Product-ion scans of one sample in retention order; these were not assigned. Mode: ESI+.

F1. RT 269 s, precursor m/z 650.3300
x: [230.121,229.116,199.104,199.072,197.128,159.088,143.119,129.101,129.063,110.070]
RelativeIntensity: [20.46,22.08,24.51,20.62,25.49,37.50,25.98,100.00,26.78,30.03]

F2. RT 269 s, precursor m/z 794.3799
x: [283.178,270.179,240.132,215.138,214.117,174.055,169.132,169.098,129.103,110.068]
RelativeIntensity: [32.01,44.14,39.75,42.16,38.84,43.04,32.45,46.36,100.00,48.78]

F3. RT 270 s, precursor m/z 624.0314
x: [624.033,622.029,558.015,540.005,477.988,475.992,455.986,393.968]
RelativeIntensity: [2.67,100.00,3.74,10.80,4.91,2.89,2.60,3.62]

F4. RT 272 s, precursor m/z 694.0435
x: [237.134,229.122,201.122,173.128,159.091,136.074,130.063,129.102,120.081,110.072]
RelativeIntensity: [35.16,33.74,37.38,46.66,46.26,50.49,36.16,100.00,37.99,38.57]

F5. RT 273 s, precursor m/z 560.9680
x: [350.218,237.134,220.106,205.096,189.073,188.070,166.060,159.090,146.059,129.101]
RelativeIntensity: [15.59,44.17,22.18,26.07,17.60,100.00,18.32,28.61,25.81,24.32]

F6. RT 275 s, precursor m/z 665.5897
x: [622.028,443.172,429.204,401.213,314.134,275.207,259.101,200.138,159.073,129.101]
RelativeIntensity: [94.68,25.90,31.05,33.03,25.42,33.69,35.16,33.76,31.32,100.00]

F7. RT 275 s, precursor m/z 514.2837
x: [441.197,343.162,301.186,244.163,229.116,213.087,201.122,183.115,143.082,129.100]
RelativeIntensity: [50.29,47.02,56.93,53.86,53.52,100.00,61.96,47.75,50.10,56.05]

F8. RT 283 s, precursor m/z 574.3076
x: [350.219,251.149,237.133,227.103,220.107,213.087,201.123,166.060,159.090,129.102]
RelativeIntensity: [36.65,25.46,100.00,29.69,34.99,36.99,27.56,46.41,97.80,93.90]

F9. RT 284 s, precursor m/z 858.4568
x: [858.461,768.433,568.323,498.284,497.279,381.216,171.111,155.077,129.102,120.079]
RelativeIntensity: [27.69,33.03,33.33,37.94,100.00,19.90,28.61,22.46,26.37,21.23]

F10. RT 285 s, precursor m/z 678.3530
x: [244.162,213.083,191.117,187.105,185.094,183.151,136.075,129.102,120.080,104.050]
RelativeIntensity: [32.42,29.71,29.88,31.52,29.17,36.06,36.06,57.81,100.00,28.27]

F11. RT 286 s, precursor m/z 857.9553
x: [857.966,768.435,667.379,594.287,568.318,498.282,497.282,394.169,325.151,129.102]
RelativeIntensity: [24.68,38.67,21.29,27.73,48.10,28.83,100.00,25.10,19.59,25.02]

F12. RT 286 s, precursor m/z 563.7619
x: [382.186,238.125,237.122,235.117,207.123,201.125,136.075,129.102,120.081,110.070]
RelativeIntensity: [19.23,22.52,100.00,42.38,22.68,15.86,37.92,30.54,31.64,27.15]

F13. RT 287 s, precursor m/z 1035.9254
x: [1035.926,756.340,644.258,643.256,573.219,572.218,502.184,501.181,473.186,388.098]
RelativeIntensity: [28.44,34.57,29.79,89.31,39.38,100.00,32.37,90.77,44.53,90.53]

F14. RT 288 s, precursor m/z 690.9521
x: [473.183,388.097,324.082,273.071,256.165,231.060,203.065,201.123,185.128,158.044]
RelativeIntensity: [46.85,100.00,41.60,79.00,73.39,64.70,61.47,42.04,58.84,66.26]

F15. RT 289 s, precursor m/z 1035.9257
x: [756.337,644.260,643.255,573.220,572.217,502.184,501.182,473.188,388.097,231.061]
RelativeIntensity: [34.89,34.89,62.16,30.76,100.00,35.01,75.20,36.69,78.47,33.06]

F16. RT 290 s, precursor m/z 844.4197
x: [443.173,430.208,429.209,401.217,330.181,330.138,302.143,213.088,199.106,171.113]
RelativeIntensity: [55.76,63.38,100.00,92.33,93.99,100.00,53.56,71.04,53.03,63.67]

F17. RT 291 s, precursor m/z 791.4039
x: [659.333,451.255,416.252,350.211,237.129,220.103,209.135,166.057,159.088,129.099]
RelativeIntensity: [58.40,27.25,21.15,30.22,100.00,23.17,23.40,47.95,35.52,27.88]

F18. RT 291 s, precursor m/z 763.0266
x: [277.113,267.144,230.111,226.151,213.080,201.120,199.103,136.073,129.098,120.078]
RelativeIntensity: [53.42,39.09,53.22,33.89,51.12,34.11,35.96,45.53,38.87,100.00]

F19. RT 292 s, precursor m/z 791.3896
x: [659.318,451.247,350.204,237.125,220.099,186.116,166.054,159.084,129.096,110.067]
RelativeIntensity: [51.61,23.17,36.72,100.00,30.40,20.18,40.01,27.47,49.41,19.98]

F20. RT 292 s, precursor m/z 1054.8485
x: [1054.854,659.318,451.248,350.204,238.129,237.125,220.101,166.054,129.097,110.066]
RelativeIntensity: [29.49,21.84,36.79,81.15,17.66,100.00,30.52,27.27,20.79,21.42]

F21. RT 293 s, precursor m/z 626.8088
x: [625.007,624.008,623.011,237.127,201.113,185.079,129.097,120.075,112.079,110.066]
RelativeIntensity: [15.54,100.00,27.17,23.52,10.04,9.30,14.06,12.05,8.88,12.52]

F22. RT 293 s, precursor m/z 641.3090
x: [601.997,237.124,220.096,213.077,209.132,199.099,166.054,159.084,129.096,110.067]
RelativeIntensity: [46.51,100.00,51.32,41.85,35.25,35.25,55.96,41.43,64.75,44.31]

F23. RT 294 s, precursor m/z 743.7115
x: [660.336,659.333,430.222,416.248,412.211,341.174,258.138,186.118,159.073,129.099]
RelativeIntensity: [26.10,100.00,33.89,25.83,29.20,26.49,42.02,40.43,55.96,65.77]

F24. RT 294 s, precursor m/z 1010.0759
x: [644.245,643.241,572.205,502.173,501.170,473.177,388.088,343.201,273.063,231.053]
RelativeIntensity: [30.74,64.16,100.00,30.81,92.82,47.97,97.07,48.85,43.26,31.54]

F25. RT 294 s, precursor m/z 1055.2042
x: [1055.195,659.305,451.256,380.183,350.210,238.134,237.128,209.132,175.111,166.058]
RelativeIntensity: [28.49,18.36,47.58,22.77,55.52,30.25,100.00,32.01,21.00,35.84]

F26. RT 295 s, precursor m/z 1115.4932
x: [935.424,865.387,864.385,735.346,549.288,462.256,313.177,242.145,131.116,120.076]
RelativeIntensity: [41.50,26.83,39.31,25.66,36.65,30.64,29.47,100.00,56.74,59.08]

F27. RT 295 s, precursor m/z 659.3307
x: [657.331,226.153,226.110,198.118,185.089,155.075,130.085,129.100,120.076,110.070]
RelativeIntensity: [28.69,29.15,27.95,28.20,44.58,52.78,28.69,100.00,34.45,38.06]

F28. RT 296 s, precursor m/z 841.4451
x: [682.372,451.263,350.219,237.132,166.059,155.078,129.101,127.085,120.080,102.052]
RelativeIntensity: [38.48,42.50,39.60,100.00,65.77,34.89,48.78,37.35,46.75,41.38]

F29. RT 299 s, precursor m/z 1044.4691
x: [1044.468,918.392,819.325,735.359,620.328,583.203,544.191,486.189,462.266,358.138]
RelativeIntensity: [100.00,56.45,44.31,31.03,35.25,34.11,33.91,32.18,37.77,57.42]

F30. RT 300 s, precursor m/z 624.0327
x: [624.031,622.029,558.014,540.005,477.988,475.992,455.986,393.970]
RelativeIntensity: [2.42,100.00,3.72,10.24,4.09,2.64,2.72,3.18]

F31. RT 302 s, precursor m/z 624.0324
x: [624.031,622.029,558.015,540.005,477.988,475.992,455.986,393.969,331.952]
RelativeIntensity: [2.25,100.00,3.73,12.56,4.71,2.75,2.59,3.36,2.09]

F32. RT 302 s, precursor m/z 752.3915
x: [244.091,237.133,220.109,213.087,189.121,187.073,166.060,129.103,120.078,110.071]
RelativeIntensity: [64.75,100.00,46.90,67.48,52.10,53.37,62.30,85.11,46.14,58.06]

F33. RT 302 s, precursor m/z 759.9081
x: [748.910,357.159,256.125,240.133,169.131,143.115,136.076,129.101,120.079,110.071]
RelativeIntensity: [38.48,38.48,39.21,39.94,41.19,42.65,59.33,100.00,53.91,63.23]

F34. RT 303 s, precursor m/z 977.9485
x: [892.405,802.301,557.225,492.702,446.704,400.217,279.100,225.098,148.059,129.103]
RelativeIntensity: [100.00,69.38,89.26,71.53,90.58,61.04,84.03,79.00,68.26,74.41]

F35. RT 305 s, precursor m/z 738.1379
x: [451.265,350.217,244.091,237.134,220.107,203.138,166.060,132.101,129.101,110.069]
RelativeIntensity: [39.26,35.99,33.74,100.00,36.06,82.03,54.69,50.93,38.89,32.81]

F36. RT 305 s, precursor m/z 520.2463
x: [382.187,285.134,257.139,237.123,235.117,207.126,166.060,136.075,120.080,110.070]
RelativeIntensity: [23.91,16.82,17.36,100.00,30.15,23.17,20.95,30.91,21.48,37.04]

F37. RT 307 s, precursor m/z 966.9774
x: [801.327,765.711,765.370,729.352,673.325,672.815,637.296,580.759,212.101,136.073]
RelativeIntensity: [31.62,45.61,43.48,31.62,41.58,86.96,56.15,56.88,30.27,100.00]

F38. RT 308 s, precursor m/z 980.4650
x: [702.390,539.330,515.244,402.160,374.160,283.173,260.085,215.136,186.125,136.073]
RelativeIntensity: [48.41,41.31,38.13,70.90,39.36,55.27,42.07,42.80,36.67,100.00]

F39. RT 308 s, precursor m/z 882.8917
x: [756.338,643.254,573.220,572.218,502.185,501.182,473.186,388.098,273.071,231.060]
RelativeIntensity: [24.94,69.29,24.65,100.00,26.49,99.37,38.72,96.34,34.03,37.57]

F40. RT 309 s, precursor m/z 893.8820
x: [893.882,643.252,572.217,501.180,473.187,388.096,273.071,250.120,231.059,158.045]
RelativeIntensity: [100.00,17.82,39.50,38.04,21.98,65.77,25.05,18.43,23.77,16.66]

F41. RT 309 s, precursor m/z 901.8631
x: [901.861,893.852,840.823,838.302,572.222,227.099,169.134,136.074,129.101,120.079]
RelativeIntensity: [100.00,25.05,22.24,24.00,23.65,22.60,23.29,30.47,38.87,25.56]

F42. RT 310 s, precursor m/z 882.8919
x: [643.254,573.219,572.218,502.183,501.181,473.187,388.097,273.071,231.061,158.043]
RelativeIntensity: [46.46,22.81,84.57,24.49,77.88,31.32,100.00,29.54,34.25,22.85]

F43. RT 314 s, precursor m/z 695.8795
x: [458.235,357.182,343.209,229.120,201.126,173.128,136.075,130.104,129.102,120.082]
RelativeIntensity: [29.32,37.23,47.49,32.01,36.16,42.26,29.13,31.47,100.00,34.52]

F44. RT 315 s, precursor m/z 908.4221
x: [643.265,573.230,572.225,501.189,473.194,388.105,343.213,273.076,256.169,231.064]
RelativeIntensity: [68.51,27.64,89.75,77.29,38.43,100.00,47.85,31.74,30.27,44.56]

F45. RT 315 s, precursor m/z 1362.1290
x: [1362.135,644.265,643.267,573.234,572.229,501.189,458.238,388.105,344.214,343.213]
RelativeIntensity: [100.00,35.86,89.26,26.00,83.98,76.61,30.35,45.07,24.49,79.39]

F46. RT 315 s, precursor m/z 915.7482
x: [915.760,572.228,389.110,388.104,343.213,295.115,273.076,231.062,227.102,129.105]
RelativeIntensity: [41.97,81.45,41.60,98.73,100.00,56.98,48.05,55.18,49.46,63.04]

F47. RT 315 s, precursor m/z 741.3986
x: [261.092,244.097,233.099,183.113,159.092,136.078,130.067,129.105,120.081,110.071]
RelativeIntensity: [39.28,36.60,33.76,42.75,85.64,63.72,76.81,100.00,43.53,61.04]

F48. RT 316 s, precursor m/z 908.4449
x: [643.284,572.243,502.204,501.201,473.207,388.115,343.222,273.081,231.070,129.106]
RelativeIntensity: [54.69,83.59,30.88,55.86,42.16,100.00,40.01,33.74,46.41,30.30]

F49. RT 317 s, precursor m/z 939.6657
x: [520.280,373.205,260.116,243.142,215.146,201.130,187.152,149.081,129.107,104.057]
RelativeIntensity: [17.09,30.03,100.00,25.49,36.25,17.86,42.53,28.66,49.85,19.07]

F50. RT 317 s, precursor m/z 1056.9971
x: [373.205,344.193,260.117,243.144,215.148,201.132,187.152,149.079,129.107,104.057]
RelativeIntensity: [40.23,17.59,100.00,23.99,34.84,17.79,32.01,24.38,34.96,19.47]

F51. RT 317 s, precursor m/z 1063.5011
x: [685.336,614.296,543.249,520.278,430.163,373.202,301.112,260.119,225.127,129.107]
RelativeIntensity: [43.95,46.88,64.65,33.98,73.44,44.34,38.28,100.00,32.62,50.00]

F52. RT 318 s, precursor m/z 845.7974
x: [732.982,373.205,300.131,260.116,215.147,201.130,187.151,136.080,129.108,104.056]
RelativeIntensity: [27.78,27.54,27.93,93.55,46.12,28.98,50.44,26.78,100.00,33.37]

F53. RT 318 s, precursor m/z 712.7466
x: [260.116,258.117,240.107,187.151,186.130,159.097,136.081,129.107,120.085,104.057]
RelativeIntensity: [34.16,27.39,29.71,25.02,19.18,17.19,39.40,100.00,46.19,21.37]

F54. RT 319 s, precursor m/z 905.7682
x: [358.165,329.158,258.119,240.108,200.146,159.097,136.080,129.107,129.070,120.085]
RelativeIntensity: [25.29,25.56,18.97,40.48,20.23,24.38,38.11,100.00,23.45,49.93]

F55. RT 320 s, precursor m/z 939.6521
x: [373.199,260.112,243.139,243.085,215.144,201.129,187.149,149.079,136.080,129.105]
RelativeIntensity: [36.57,100.00,32.57,23.82,56.40,40.04,52.00,31.57,25.51,73.29]

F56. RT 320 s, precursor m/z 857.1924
x: [373.198,344.190,300.124,260.113,215.144,201.127,187.149,149.077,129.106,104.055]
RelativeIntensity: [27.47,21.68,26.86,100.00,38.77,31.37,48.97,37.21,89.79,30.47]

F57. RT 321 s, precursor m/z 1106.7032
x: [608.393,480.292,458.199,329.153,258.116,257.206,240.103,129.105,129.068,110.073]
RelativeIntensity: [18.32,22.63,16.65,46.63,27.22,15.94,43.55,100.00,15.72,19.95]

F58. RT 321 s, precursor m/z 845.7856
x: [732.967,373.198,260.113,215.144,187.148,149.076,136.079,129.105,110.074,104.055]
RelativeIntensity: [20.87,35.57,90.67,34.64,68.75,33.94,37.01,100.00,20.76,21.51]

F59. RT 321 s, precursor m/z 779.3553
x: [373.196,260.111,243.138,215.144,201.128,187.149,149.077,136.078,129.105,104.054]
RelativeIntensity: [23.08,89.01,21.34,24.69,21.19,31.69,25.66,38.89,100.00,21.19]

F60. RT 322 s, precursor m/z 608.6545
x: [596.283,467.231,439.166,328.133,271.110,267.113,213.092,156.079,129.105,110.074]
RelativeIntensity: [46.56,37.92,28.34,45.61,28.34,39.94,34.69,100.00,94.87,84.62]

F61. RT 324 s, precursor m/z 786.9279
x: [285.159,213.089,201.124,187.146,186.126,159.093,136.077,129.104,120.083,110.072]
RelativeIntensity: [28.34,33.72,33.84,34.33,26.59,40.26,69.43,100.00,39.89,56.01]

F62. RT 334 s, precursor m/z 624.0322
x: [624.032,622.029,558.015,540.005,477.989,475.993,455.986,393.970]
RelativeIntensity: [2.45,100.00,3.84,11.28,4.56,2.98,2.57,2.65]

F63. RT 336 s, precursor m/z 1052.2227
x: [1052.232,1048.473,688.322,577.274,276.171,201.084,175.113,136.076,129.101,120.079]
RelativeIntensity: [100.00,33.86,38.33,34.64,56.93,43.31,42.26,56.93,80.32,54.05]

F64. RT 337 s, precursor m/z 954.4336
x: [514.172,417.158,288.118,217.081,201.085,189.085,136.074,129.104,120.081,110.070]
RelativeIntensity: [37.16,39.72,46.41,100.00,51.71,46.07,70.90,41.77,37.84,60.45]

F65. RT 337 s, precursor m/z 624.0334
x: [624.033,622.029,558.016,540.005,477.989,475.992,455.987,393.969]
RelativeIntensity: [2.19,100.00,3.75,11.70,4.71,2.75,2.27,2.98]

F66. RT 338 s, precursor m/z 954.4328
x: [261.153,217.082,195.111,185.125,169.132,159.090,136.074,129.101,120.079,110.071]
RelativeIntensity: [31.40,46.39,46.85,36.23,33.57,100.00,43.24,85.01,53.61,56.79]

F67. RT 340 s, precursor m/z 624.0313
x: [622.029,558.015,540.005,477.989,475.992,455.986,393.969]
RelativeIntensity: [100.00,3.88,11.22,4.64,3.25,2.47,2.64]

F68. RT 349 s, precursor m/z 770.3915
x: [213.088,207.109,197.091,169.133,136.075,133.058,129.100,120.082,110.069,104.053]
RelativeIntensity: [34.23,35.57,28.37,29.37,75.63,44.24,100.00,44.75,50.44,28.88]

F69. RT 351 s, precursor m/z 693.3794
x: [226.117,219.137,209.087,201.121,155.081,139.086,136.072,129.102,120.081,110.071]
RelativeIntensity: [33.76,30.57,33.33,50.63,36.96,30.57,67.97,100.00,53.22,48.51]

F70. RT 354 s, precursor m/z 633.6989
x: [546.823,243.135,240.133,199.107,193.097,155.079,136.075,129.102,110.071,102.054]
RelativeIntensity: [36.04,45.04,57.91,52.93,100.00,47.24,72.80,94.48,42.46,45.41]

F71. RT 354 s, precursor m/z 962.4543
x: [627.302,374.166,341.179,313.186,242.114,171.108,143.082,136.075,129.102,120.080]
RelativeIntensity: [26.44,100.00,45.70,27.54,56.69,36.94,26.12,24.68,39.01,67.82]

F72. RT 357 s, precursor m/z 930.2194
x: [237.126,185.091,170.059,159.092,141.100,136.077,129.102,120.081,110.072,101.069]
RelativeIntensity: [26.05,36.82,29.81,45.29,32.25,95.46,100.00,38.60,46.75,32.74]

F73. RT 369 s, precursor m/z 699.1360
x: [393.224,280.137,262.132,226.153,169.097,159.088,136.076,132.101,129.101,120.082]
RelativeIntensity: [36.62,100.00,25.00,25.34,25.68,51.90,32.64,22.91,66.99,55.71]

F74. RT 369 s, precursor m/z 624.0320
x: [624.031,622.029,558.016,540.005,477.988,475.992,455.986,393.970,331.953]
RelativeIntensity: [2.20,100.00,4.20,12.28,5.02,4.01,2.66,3.34,2.06]

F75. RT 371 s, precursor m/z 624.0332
x: [624.033,622.029,558.016,541.008,540.005,477.987,475.992,455.986,413.976,393.970]
RelativeIntensity: [2.54,100.00,4.83,2.20,12.71,5.08,3.09,2.94,2.36,4.00]

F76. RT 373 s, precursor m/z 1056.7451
x: [702.576,450.236,407.153,375.169,319.196,260.143,136.077,129.102,120.081,104.052]
RelativeIntensity: [12.17,14.25,12.92,12.60,15.25,22.11,30.40,100.00,22.90,17.16]

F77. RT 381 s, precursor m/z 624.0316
x: [624.032,622.030,558.016,540.006,477.989,475.992,455.987,413.976,393.970]
RelativeIntensity: [2.25,100.00,4.07,12.40,5.48,3.28,2.86,2.04,3.39]

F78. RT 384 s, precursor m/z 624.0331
x: [622.029,558.016,540.005,477.989,475.993,393.970]
RelativeIntensity: [100.00,3.54,10.49,5.03,2.43,2.88]

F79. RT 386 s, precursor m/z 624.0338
x: [622.029,558.014,540.005,477.989,475.992,455.987,393.970,331.953]
RelativeIntensity: [100.00,5.19,12.37,4.83,3.24,2.87,2.96,2.12]

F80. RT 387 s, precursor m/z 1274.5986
x: [292.099,274.091,244.109,234.109,204.086,186.076,138.053,129.101,126.054,120.080]
RelativeIntensity: [39.97,100.00,30.66,21.45,52.20,35.67,21.09,52.00,31.69,31.93]

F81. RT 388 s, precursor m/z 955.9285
x: [578.310,451.265,284.124,237.132,166.061,159.091,136.075,129.102,120.082,110.070]
RelativeIntensity: [42.21,40.80,40.01,100.00,42.65,46.61,62.84,76.32,44.51,48.46]

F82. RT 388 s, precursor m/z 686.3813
x: [226.119,213.084,185.101,173.128,136.074,132.079,129.102,121.081,120.079,110.074]
RelativeIntensity: [29.54,27.88,26.86,40.28,65.28,26.25,100.00,26.44,50.39,27.69]

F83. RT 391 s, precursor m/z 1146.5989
x: [284.122,229.117,226.152,226.113,189.121,183.147,136.075,129.101,120.079,110.069]
RelativeIntensity: [34.55,22.03,26.39,30.74,27.29,30.96,46.17,78.27,100.00,50.10]

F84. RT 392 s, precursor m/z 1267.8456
x: [912.812,713.120,284.121,226.117,201.121,189.121,136.074,129.101,120.078,110.068]
RelativeIntensity: [29.15,35.77,43.24,37.70,30.10,29.69,51.66,87.84,100.00,38.82]

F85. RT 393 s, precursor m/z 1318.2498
x: [912.800,284.123,231.097,191.116,189.123,143.116,136.075,129.101,120.080,110.071]
RelativeIntensity: [39.79,48.36,28.61,31.98,35.89,43.16,65.82,75.83,100.00,40.82]

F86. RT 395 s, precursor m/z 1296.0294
x: [875.484,842.098,284.128,216.099,201.125,136.078,129.103,129.066,120.082,110.072]
RelativeIntensity: [26.39,28.71,45.04,28.44,36.04,59.47,70.80,28.71,100.00,34.89]

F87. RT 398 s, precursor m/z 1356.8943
x: [974.200,913.149,684.865,284.123,191.117,189.124,185.166,136.075,129.103,120.081]
RelativeIntensity: [21.04,21.72,21.52,51.22,28.37,28.47,21.90,71.34,58.84,100.00]

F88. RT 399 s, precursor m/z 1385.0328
x: [913.157,730.907,284.127,249.161,200.105,189.126,136.075,129.103,120.082,110.071]
RelativeIntensity: [62.65,63.13,84.72,64.45,46.09,65.09,91.70,88.62,100.00,86.87]

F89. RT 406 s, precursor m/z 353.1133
x: [223.044,204.017,195.013,186.007,181.009,177.002,167.999,149.023,130.009,121.004]
RelativeIntensity: [31.96,40.82,100.00,29.86,10.61,14.78,14.64,37.23,14.86,14.42]

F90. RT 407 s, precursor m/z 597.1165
x: [476.006,393.040,317.065,300.059,299.056,281.045,269.028,251.019,149.021,110.068]
RelativeIntensity: [21.00,23.50,87.01,24.50,100.00,56.98,23.33,26.66,35.33,18.66]

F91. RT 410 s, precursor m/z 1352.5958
x: [912.482,730.641,369.212,284.124,189.122,173.129,136.075,129.101,120.081,110.071]
RelativeIntensity: [63.43,39.75,39.11,80.32,42.29,43.55,95.75,99.37,100.00,48.83]

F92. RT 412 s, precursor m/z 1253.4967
x: [684.857,684.609,284.122,203.100,200.101,189.122,136.076,129.102,120.080,110.072]
RelativeIntensity: [48.24,46.48,40.23,39.65,38.87,64.84,87.70,79.10,100.00,42.77]

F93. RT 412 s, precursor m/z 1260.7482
x: [656.843,656.600,649.347,284.121,231.105,226.119,189.123,136.074,129.101,120.081]
RelativeIntensity: [23.11,44.92,24.91,53.27,26.10,22.16,38.21,100.00,68.36,84.42]

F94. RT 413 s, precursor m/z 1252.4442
x: [656.339,284.122,242.149,204.084,189.123,136.075,129.103,120.081,110.070,103.053]
RelativeIntensity: [70.65,77.88,55.22,64.94,60.21,87.55,97.27,100.00,80.37,54.25]

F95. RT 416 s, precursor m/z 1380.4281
x: [284.122,254.150,249.119,226.147,189.123,152.057,136.074,129.102,120.080,110.069]
RelativeIntensity: [100.00,37.08,34.74,37.55,82.37,38.50,52.10,57.96,94.58,58.20]

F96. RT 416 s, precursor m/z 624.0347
x: [622.030,558.015,540.006,477.988,475.993,455.987,413.977,393.970]
RelativeIntensity: [100.00,3.99,11.24,4.61,3.01,2.68,2.14,3.07]

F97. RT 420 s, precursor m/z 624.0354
x: [624.037,622.032,558.017,540.007,477.989,475.994,455.987,415.974,413.978,393.972]
RelativeIntensity: [2.13,100.00,3.79,10.89,4.32,3.27,2.27,2.16,2.15,2.79]

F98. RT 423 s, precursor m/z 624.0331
x: [624.031,622.030,558.016,540.005,477.989,475.993,455.987,393.970]
RelativeIntensity: [2.27,100.00,3.93,11.27,4.05,2.79,2.22,2.51]

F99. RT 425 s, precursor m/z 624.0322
x: [624.034,622.029,558.015,540.005,477.989,475.993,393.970]
RelativeIntensity: [2.19,100.00,3.51,11.77,4.60,2.42,2.78]

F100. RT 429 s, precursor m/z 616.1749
x: [616.174,614.178,559.160,558.168,557.231,557.161,555.167,543.144,498.144,393.973]
RelativeIntensity: [100.00,6.23,3.78,15.33,1.78,39.84,2.03,1.93,3.37,1.67]

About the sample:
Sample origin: Homo sapiens
Instrument: maXis
Preparation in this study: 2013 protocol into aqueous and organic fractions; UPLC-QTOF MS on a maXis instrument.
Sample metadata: material: gastrointestinal mucosal biopsy or stool; method: aqueous extract, maXis
Study: Human dataset
